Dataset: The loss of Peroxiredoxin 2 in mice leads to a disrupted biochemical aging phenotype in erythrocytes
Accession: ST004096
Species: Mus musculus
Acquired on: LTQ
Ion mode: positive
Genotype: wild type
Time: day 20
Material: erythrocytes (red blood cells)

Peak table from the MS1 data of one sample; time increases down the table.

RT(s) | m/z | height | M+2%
67 | 511.0 | 8.6e3 | -
67 | 296.0 | 8.3e3 | -
67 | 266.0 | 8.2e3 | -
67 | 402.6 | 6.8e3 | -
68 | 546.7 | 5.1e4 | 22
68 | 340.1 | 3.6e4 | -
68 | 175.1 | 3.0e4 | -
68 | 157.1 | 2.8e4 | -
68 | 303.0 | 2.1e4 | -
68 | 579.7 | 1.7e4 | -
68 | 108.2 | 1.4e4 | -
68 | 191.1 | 1.3e4 | -
68 | 287.0 | 1.2e4 | -
68 | 368.1 | 1.1e4 | -
68 | 512.5 | 8.9e3 | -
68 | 315.1 | 7.0e3 | -
68 | 329.1 | 6.8e3 | -
68 | 297.2 | 6.7e3 | -
68 | 508.3 | 6.6e3 | -
68 | 342.0 | 6.1e3 | -
68 | 546.9 | 2.7e4 | -
68 | 743.9 | 1.3e4 | -
68 | 280.2 | 7.2e3 | -
69 | 301.9 | 1.2e4 | -
69 | 451.1 | 1.0e4 | -
69 | 358.0 | 9.6e3 | -
69 | 382.0 | 8.8e3 | -
69 | 290.1 | 2.1e4 | -
69 | 364.1 | 1.9e4 | -
69 | 668.1 | 1.8e4 | -
69 | 229.2 | 1.5e4 | -
69 | 392.9 | 1.2e4 | -
69 | 247.3 | 1.1e4 | -
69 | 346.0 | 9.3e3 | -
69 | 391.9 | 9.2e3 | -
69 | 254.1 | 6.7e3 | -
70 | 251.1 | 2.3e4 | -
70 | 700.3 | 7.3e3 | -
70 | 379.1 | 6.0e3 | -
70 | 292.1 | 2.9e4 | -
